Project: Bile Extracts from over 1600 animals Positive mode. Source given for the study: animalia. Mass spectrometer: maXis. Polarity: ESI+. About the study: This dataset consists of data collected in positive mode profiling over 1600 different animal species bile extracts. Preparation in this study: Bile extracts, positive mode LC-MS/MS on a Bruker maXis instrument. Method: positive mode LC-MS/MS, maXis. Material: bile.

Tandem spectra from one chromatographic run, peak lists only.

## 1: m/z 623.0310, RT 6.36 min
184.0768=0.04 204.9726=0.04 245.9409=0.05 269.9320=0.06 274.9269=0.04 287.9481=0.07 289.9425=0.12 290.9330=0.06 291.9405=0.06 309.9542=0.05 311.9492=0.05 329.9568=0.08 331.9554=0.16 349.9639=0.05 351.9626=0.17 352.9431=0.05 353.9564=0.07 354.9413=0.04 373.9646=0.07 391.9730=0.05 393.9721=0.31 395.9731=0.07 413.9736=0.18 414.9651=0.04 415.9753=0.12 416.9620=0.04 455.9866=0.23 457.9842=0.09 475.9926=0.26 477.9878=0.37 478.9797=0.06 540.0078=0.99 541.0054=0.14 558.0184=0.43 559.0236=0.05 623.0327=1.00

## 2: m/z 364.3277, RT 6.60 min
126.0692=0.13 139.0756=0.12 140.0813=0.03 173.1420=0.03 184.0739=0.05 227.0499=0.03 294.3142=0.06 295.3034=0.03 299.0818=0.03 336.3096=0.04 336.3400=0.09 337.3390=0.02 357.0004=0.03 362.3569=0.02 364.3289=1.00

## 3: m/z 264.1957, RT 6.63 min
107.0901=0.05 120.0451=0.06 129.0765=0.04 137.0485=1.00 138.0549=0.11 139.0031=0.05 139.0499=0.04 139.1129=0.04 152.0744=0.63 153.0647=0.07 153.0804=0.10 157.1006=0.05 188.9718=0.05

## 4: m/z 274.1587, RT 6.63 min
105.0724=0.32 106.0733=0.08 107.0919=0.09 135.1249=0.05 138.0071=0.04 143.0874=0.05 155.0902=0.05 165.0721=0.06 171.1144=0.05 181.0835=0.06 182.0979=1.00 183.0998=0.10 184.1157=0.04 196.1181=0.07 197.1086=0.07 210.1954=0.04 274.1599=0.89

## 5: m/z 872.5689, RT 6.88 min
126.0080=0.07 146.9800=0.07 148.0875=0.05 165.0926=0.05 174.9660=0.06 175.1533=0.07 184.0722=0.52 187.1617=0.06 201.1641=0.06 215.1802=0.07 222.0923=0.05 227.1783=0.05 229.1952=0.07 237.0514=0.06 248.0973=0.07 255.2269=0.06 262.1088=0.06 288.1274=0.06 321.2345=0.11 339.2610=0.08 339.2878=0.06 342.1681=0.11 348.0670=0.06 355.2251=0.07 355.2583=0.08 356.2842=0.09 360.2113=0.05 374.2700=0.06 416.8736=0.05 464.2738=1.00 465.2612=0.11 465.2935=0.15 466.2830=0.10 467.2597=0.06 478.3624=0.06 528.2406=0.07

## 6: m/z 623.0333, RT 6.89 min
125.9926=0.04 184.0723=0.05 204.9770=0.04 247.9339=0.04 248.9788=0.04 269.9348=0.06 287.9502=0.05 289.9427=0.08 290.9302=0.05 309.9511=0.06 311.9543=0.04 329.9586=0.05 331.9561=0.11 349.9649=0.05 351.9594=0.09 353.9467=0.04 373.9654=0.06 391.9731=0.04 393.9211=0.05 393.9714=0.26 395.9617=0.04 411.9882=0.05 413.9759=0.15 415.9731=0.16 455.9867=0.20 457.9840=0.07 475.9318=0.04 475.9917=0.28 477.9888=0.32 478.9667=0.05 478.9951=0.04 540.0059=1.00 541.0078=0.13 558.0135=0.34 559.0049=0.04 623.0347=0.84

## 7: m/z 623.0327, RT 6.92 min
125.9936=0.05 184.0790=0.03 204.9740=0.03 248.9835=0.03 269.9312=0.04 287.9457=0.03 289.9481=0.10 290.9292=0.05 291.9383=0.07 311.9437=0.06 329.9505=0.05 331.9529=0.16 333.9426=0.05 351.9588=0.10 352.9434=0.05 353.9553=0.05 373.9660=0.03 391.9807=0.03 393.9688=0.23 394.9777=0.03 395.9705=0.05 396.9503=0.03 413.9739=0.13 415.9699=0.14 455.9832=0.20 457.9862=0.06 475.9911=0.23 477.9890=0.38 478.9821=0.04 540.0060=1.00 541.0133=0.10 558.0159=0.33 559.0159=0.03 602.0090=0.03 623.0328=0.76

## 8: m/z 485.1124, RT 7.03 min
111.1156=0.05 151.0397=0.04 184.0748=0.13 225.0464=0.09 227.0293=0.10 230.0366=0.06 277.1299=0.04 301.0516=0.05 343.3328=0.05 388.1957=0.04 483.3112=0.05 485.1107=1.00

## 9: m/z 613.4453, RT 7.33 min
103.0418=0.05 198.9831=0.06 222.1062=0.07 248.1271=0.06 265.1099=0.05 287.1836=0.06 371.1889=0.05 465.2151=0.08 585.3409=0.05 595.4097=0.20 595.4423=0.20 596.4528=0.07 611.4265=0.10 613.4461=1.00

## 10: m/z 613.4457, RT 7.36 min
135.0003=0.06 184.0737=0.11 216.9813=0.06 221.0689=0.05 233.1600=0.06 247.0347=0.07 263.1263=0.05 294.0991=0.05 295.1565=0.05 356.0694=0.06 410.3042=0.05 431.1133=0.05 491.7749=0.05 506.3156=0.05 540.3931=0.05 579.4186=0.05 581.6049=0.05 582.4238=0.06 595.3915=0.08 595.4371=0.15 596.4388=0.13 611.4431=0.09 613.4393=1.00

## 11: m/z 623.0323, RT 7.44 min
125.9936=0.04 184.0766=0.05 186.9595=0.03 191.9603=0.04 204.9750=0.04 267.9357=0.04 269.9397=0.07 274.9346=0.05 287.9491=0.05 288.9231=0.04 289.9412=0.09 290.9277=0.10 309.9526=0.04 329.9598=0.06 331.9529=0.11 333.9491=0.06 349.9624=0.05 351.9653=0.10 353.9565=0.11 393.9684=0.29 396.9502=0.05 413.9763=0.19 415.9708=0.15 416.9612=0.06 455.9866=0.22 457.9571=0.07 457.9881=0.07 475.9917=0.25 477.9879=0.42 478.9830=0.05 494.0143=0.04 540.0051=1.00 541.0080=0.13 558.0184=0.41 559.0225=0.06 623.0334=0.89

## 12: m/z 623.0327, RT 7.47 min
125.9931=0.05 184.0759=0.11 204.9784=0.06 269.9403=0.05 287.9440=0.06 289.9461=0.08 290.9277=0.07 291.9384=0.04 292.9218=0.04 311.9451=0.05 329.9637=0.04 331.9510=0.12 333.9431=0.05 334.9349=0.04 349.9701=0.03 351.9580=0.10 352.9403=0.06 353.9378=0.03 353.9620=0.04 373.9536=0.04 391.9712=0.04 393.9667=0.22 395.9714=0.04 413.9746=0.12 414.9824=0.04 415.9642=0.14 455.9889=0.17 457.9852=0.08 475.9914=0.23 476.9890=0.04 477.9891=0.36 478.9804=0.04 540.0088=1.00 541.0109=0.12 558.0191=0.28 623.0318=0.83

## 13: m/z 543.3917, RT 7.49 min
131.0873=0.55 138.0609=0.44 176.0749=0.36 184.0772=1.00 201.1663=0.50 229.1872=0.42 244.1904=0.42 424.9655=0.39 525.3508=0.52 540.3693=0.44 541.2828=0.53 541.3561=0.43

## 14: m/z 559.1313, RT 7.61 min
184.0809=0.03 188.0330=0.01 196.9792=0.01 205.1562=0.02 217.1521=0.02 223.0600=0.02 224.0667=0.02 225.0542=0.02 226.0532=0.02 227.0360=0.03 270.9948=0.02 284.0164=0.02 286.9931=0.02 299.0637=0.02 301.0538=0.02 356.0644=0.02 357.0649=0.04 358.0695=0.02 375.0697=0.01 483.1086=0.02 513.3773=0.02 557.3432=0.02 559.1298=1.00

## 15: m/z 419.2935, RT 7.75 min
97.1041=0.06 131.0889=0.03 133.0695=0.06 133.1066=0.03 187.1493=0.06 197.1309=0.05 215.1454=0.17 216.1419=0.03 323.1998=1.00 324.2033=0.22 419.2945=0.05

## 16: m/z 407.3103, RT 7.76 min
95.0840=0.05 101.0709=0.05 107.0929=0.04 121.0692=0.11 125.0070=0.08 173.0238=0.04 184.0458=0.09 184.0765=1.00 189.0907=0.04 264.2693=0.42 265.2741=0.10 341.2145=0.04 360.3214=0.05 371.9475=0.05 376.3747=0.05

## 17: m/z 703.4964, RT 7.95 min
109.0978=0.02 124.9987=0.02 184.0750=0.37 219.1484=0.02 366.1365=0.02 608.3709=0.02 643.9810=0.02 686.5707=0.02 701.5098=0.02 703.4918=1.00

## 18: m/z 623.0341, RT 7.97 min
125.9916=0.04 248.9720=0.04 269.9367=0.06 274.9404=0.05 287.9498=0.07 289.9428=0.07 290.0068=0.04 290.9296=0.06 291.9360=0.08 292.9262=0.04 311.9414=0.05 329.9596=0.04 331.9581=0.09 333.9521=0.06 349.9555=0.06 351.9629=0.10 371.9726=0.05 373.9619=0.07 391.9691=0.05 393.9699=0.28 395.9530=0.07 413.9789=0.23 414.9619=0.05 415.9698=0.14 455.9829=0.25 456.9836=0.04 457.9808=0.05 475.9955=0.18 477.9178=0.06 477.9877=0.48 478.9851=0.05 540.0073=1.00 541.0167=0.11 558.0182=0.36 559.0145=0.04 623.0349=0.99

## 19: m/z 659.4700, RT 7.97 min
97.1055=0.01 124.0815=0.01 184.0771=0.03 213.1579=0.02 274.0976=0.03 645.4337=0.02 657.3931=0.03 659.4695=1.00

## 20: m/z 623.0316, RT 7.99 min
125.9967=0.08 269.9398=0.05 287.9416=0.05 288.9307=0.04 289.9442=0.06 290.9286=0.04 291.9357=0.05 292.9336=0.04 311.9562=0.05 329.9540=0.05 331.9541=0.10 333.9508=0.06 351.9605=0.12 353.9602=0.05 354.9399=0.04 373.9590=0.08 391.9770=0.04 393.9716=0.22 413.9698=0.14 415.9728=0.16 416.9564=0.04 455.9862=0.23 457.9816=0.05 475.9949=0.16 476.9821=0.04 477.9896=0.36 478.9919=0.05 494.0050=0.04 539.8920=0.05 540.0043=0.77 541.0026=0.10 558.0175=0.31 559.0382=0.03 602.0275=0.04 621.4648=0.03 623.0328=1.00

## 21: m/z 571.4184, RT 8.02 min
135.1189=0.02 167.0397=0.02 184.0645=0.02 184.8740=0.02 264.1280=0.02 319.2247=0.02 569.2838=0.02 569.4018=0.03 571.4162=1.00

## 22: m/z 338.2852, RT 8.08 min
107.0902=0.06 111.0834=0.05 134.1001=0.24 135.1030=0.07 147.1159=0.03 168.0580=0.04 184.0481=0.09 184.0772=0.29 257.2496=0.03 264.2556=0.08 264.2797=0.08 265.2875=0.04 266.1880=0.07 267.1940=0.14 268.1726=0.05 338.2814=1.00

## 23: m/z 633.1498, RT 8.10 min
143.0336=0.01 150.0650=0.01 184.0801=0.02 224.0668=0.01 225.0396=0.02 226.0480=0.01 227.0361=0.01 268.0678=0.01 283.0445=0.01 284.9753=0.02 285.0164=0.02 285.9768=0.01 287.0067=0.01 301.0522=0.02 302.0619=0.01 343.0030=0.01 355.0717=0.03 356.0671=0.01 357.0746=0.03 358.0725=0.01 361.0231=0.01 373.0923=0.01 413.0875=0.01 413.2394=0.01 630.4234=0.01 630.4797=0.01 631.4014=0.01 631.4662=0.01 633.1489=1.00

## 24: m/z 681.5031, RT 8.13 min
158.9620=0.05 184.0755=0.08 185.0628=0.05 185.0798=0.05 186.0897=0.05 266.2733=0.05 284.8229=0.05 335.2598=0.05 663.4830=0.19 664.4687=0.13 679.3994=0.08 679.4545=0.05 679.5171=0.11 681.5072=1.00

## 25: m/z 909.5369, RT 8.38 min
97.1084=0.07 145.1079=0.05 177.1194=0.06 184.0773=0.05 202.9317=0.05 246.9100=0.05 260.9139=0.04 264.2695=0.05 265.0002=0.08 283.0187=0.68 284.0127=0.09 286.9923=0.05 303.9870=0.10 305.9146=0.09 305.9799=1.00 306.9382=0.05 306.9831=0.25 307.9763=0.07 324.2921=0.05 337.2553=0.04 454.2954=0.04 471.3252=0.04 527.1743=0.04 578.3828=0.05 627.5358=0.06 649.4456=0.06 649.5106=0.09 650.5299=0.08 654.6270=0.05 655.6374=0.06 664.8680=0.04 907.6484=0.05 909.5258=0.18

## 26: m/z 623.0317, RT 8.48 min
168.0051=0.05 204.9519=0.04 208.9683=0.04 245.9379=0.05 268.9920=0.04 289.9395=0.11 291.9394=0.06 309.9487=0.07 311.9478=0.08 329.9422=0.05 331.9545=0.16 332.9508=0.05 333.9527=0.04 351.9536=0.11 352.9192=0.04 352.9420=0.05 353.9615=0.05 354.9467=0.06 373.9613=0.06 393.9713=0.31 395.9541=0.06 413.9743=0.18 415.9727=0.18 455.9290=0.04 455.9841=0.19 457.9565=0.05 457.9887=0.06 475.9950=0.20 477.9915=0.55 478.9893=0.07 520.0204=0.04 540.0041=0.98 541.0139=0.12 558.0184=0.33 559.0167=0.04 623.0344=1.00

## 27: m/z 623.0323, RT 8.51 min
125.9973=0.04 247.9308=0.04 287.9491=0.05 289.9436=0.09 290.9249=0.07 291.9380=0.07 292.9219=0.06 329.9612=0.07 331.9452=0.12 332.9460=0.05 333.9488=0.08 351.9583=0.10 353.9574=0.07 373.9623=0.04 391.9769=0.05 393.9145=0.04 393.9684=0.23 394.9466=0.04 395.9653=0.06 413.9697=0.16 414.9655=0.04 415.9715=0.10 416.9618=0.05 455.9870=0.19 457.9849=0.06 475.9955=0.22 477.9885=0.38 478.9557=0.04 478.9927=0.05 539.8503=0.03 539.8971=0.04 540.0065=1.00 541.0126=0.15 558.0139=0.27 559.0210=0.08 623.0327=0.79

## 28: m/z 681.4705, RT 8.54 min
124.0729=0.04 167.0638=0.04 184.8924=0.08 185.0852=0.04 223.0409=0.04 225.0428=0.05 226.9522=0.04 281.1892=0.04 286.9942=0.04 299.0636=0.05 355.0638=0.08 359.0214=0.17 543.2457=0.04 663.4750=0.04 679.4301=0.04 679.5071=0.07 681.4705=1.00

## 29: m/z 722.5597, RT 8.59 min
125.0046=0.02 184.0750=0.62 185.0810=0.04 186.0721=0.03 560.4958=0.03 666.4796=0.02 719.5322=0.02 722.5558=1.00

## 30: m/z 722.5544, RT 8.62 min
184.0759=0.60 185.0751=0.04 264.2725=0.02 579.5019=0.02 719.4278=0.02 719.5225=0.02 720.4494=0.03 720.5055=0.03 722.5561=1.00

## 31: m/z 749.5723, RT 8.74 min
120.9664=0.05 124.9898=0.05 125.0621=0.04 164.0021=0.07 184.0765=1.00 184.8917=0.06 186.0846=0.05 221.1257=0.05 247.2500=0.05 267.2672=0.05 284.8195=0.06 296.9001=0.05 307.3025=0.05 310.8287=0.05 393.1981=0.04 445.2621=0.05 605.4839=0.08 605.5532=0.13 606.5718=0.07 703.3036=0.04 709.5086=0.05 731.5732=0.08 745.4372=0.05 747.5433=0.05 749.5809=0.39

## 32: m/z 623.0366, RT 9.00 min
125.9947=0.07 158.9661=0.05 167.9895=0.04 246.9246=0.05 250.9175=0.05 274.9382=0.06 287.9395=0.05 289.9477=0.09 291.9424=0.07 309.9505=0.05 311.9510=0.06 329.9611=0.08 331.9557=0.15 333.9525=0.05 351.9565=0.12 352.9131=0.05 352.9434=0.07 353.9518=0.04 371.9627=0.09 373.9625=0.04 391.9684=0.05 393.9675=0.29 395.9641=0.05 411.9785=0.08 413.9722=0.16 415.9710=0.21 455.9902=0.19 456.9804=0.04 457.9904=0.09 475.9893=0.19 477.9891=0.37 478.9963=0.05 540.0031=1.00 540.9994=0.11 558.0206=0.28 623.0311=0.77

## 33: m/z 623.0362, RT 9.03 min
125.9874=0.05 135.0047=0.05 204.9750=0.07 206.9702=0.05 208.9715=0.05 248.9780=0.05 250.9143=0.04 269.9384=0.09 274.9345=0.05 289.9476=0.08 290.9320=0.06 291.9300=0.05 331.9560=0.15 349.9700=0.05 351.9527=0.07 351.9754=0.08 352.9425=0.05 353.9559=0.04 373.9568=0.06 393.9728=0.22 398.9702=0.04 411.9814=0.04 413.9767=0.16 415.9714=0.12 455.9878=0.20 457.9836=0.11 475.9940=0.30 477.8878=0.05 477.9824=0.40 478.9308=0.04 478.9899=0.07 540.0080=1.00 541.0114=0.13 558.0193=0.33 619.4288=0.04 621.4562=0.07

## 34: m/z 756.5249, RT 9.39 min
158.9719=0.05 163.9977=0.05 164.9272=0.05 171.8309=0.05 184.0710=1.00 216.9282=0.19 218.9034=0.05 218.9268=0.06 226.9526=0.11 250.8839=0.06 284.9081=0.05 291.9561=0.05 294.9396=0.06 352.8735=0.05 352.8994=0.06 382.8562=0.07 408.8847=0.05 420.8879=0.05 469.0187=0.05 559.9730=0.05 560.4845=0.10 561.4996=0.11 562.8846=0.05 573.4821=0.09 691.5214=0.05 697.4918=0.05 699.4637=0.06 756.5233=0.05

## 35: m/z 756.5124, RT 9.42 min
146.9885=0.10 158.9707=0.06 184.0762=1.00 216.8745=0.07 216.9249=0.08 218.9218=0.15 226.9526=0.10 264.2681=0.08 266.9245=0.05 276.0078=0.06 294.9338=0.05 339.2956=0.10 350.9698=0.06 379.2800=0.06 551.5045=0.06 561.5073=0.09

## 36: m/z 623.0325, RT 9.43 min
99.9957=0.06 158.9663=0.14 204.9796=0.08 216.9259=0.14 226.9497=0.08 243.9370=0.07 248.9815=0.10 267.9327=0.05 268.9912=0.05 274.9365=0.08 285.9582=0.06 287.9571=0.08 289.9491=0.12 291.9463=0.06 292.9234=0.05 309.9527=0.07 311.3059=0.06 331.9479=0.22 333.9524=0.09 351.9546=0.08 393.9707=0.25 413.9826=0.16 415.9811=0.08 434.9855=0.05 455.9769=0.13 457.9845=0.09 475.9903=0.25 477.9804=0.29 478.9870=0.09 539.9209=0.09 540.0047=1.00 541.0021=0.11 557.9269=0.08 558.0163=0.28 559.0149=0.10 623.0301=0.74

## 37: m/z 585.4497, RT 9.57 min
147.9903=0.04 158.9686=0.07 176.0656=0.15 216.9065=0.06 216.9277=0.06 226.9500=0.09 391.7219=0.04 529.1634=0.04 529.3368=0.07 529.3823=0.09 530.3473=0.04 585.4490=1.00

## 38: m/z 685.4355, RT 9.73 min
226.9565=0.01 685.4344=1.00

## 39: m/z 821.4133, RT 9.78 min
146.9867=0.05 156.1438=0.05 158.1585=0.06 160.0663=0.04 162.1077=0.04 177.0399=0.04 184.0746=0.11 192.0073=0.04 200.9466=0.07 216.9233=0.11 218.9225=0.05 219.0415=0.04 226.9557=0.19 243.9344=0.07 267.0844=0.04 299.1145=0.07 311.2311=0.04 324.8851=0.04 446.8581=0.04 463.2089=0.13 497.2891=0.04 685.4358=1.00 686.2809=0.04 686.4091=0.25 686.4460=0.54 687.3080=0.04 687.4516=0.13 726.4078=0.04 819.4998=0.07

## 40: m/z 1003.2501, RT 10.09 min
132.9860=0.03 167.0639=0.05 223.0542=0.04 223.0701=0.07 226.9531=0.20 241.0870=0.04 256.9634=0.05 285.0230=0.06 297.0717=0.03 299.0635=0.09 301.0597=0.05 304.0100=0.03 355.0650=0.09 356.0725=0.18 357.0675=0.03 359.0364=0.13 361.0205=0.05 362.9276=0.05 371.1064=0.05 372.1098=0.03 373.0889=0.04 374.0760=0.05 375.0620=0.03 392.0696=0.03 429.0504=0.04 429.0898=0.03 430.0815=0.04 430.9174=0.04 431.9643=0.03 445.1209=0.07 460.8868=0.03 625.5161=0.04 1003.2520=1.00
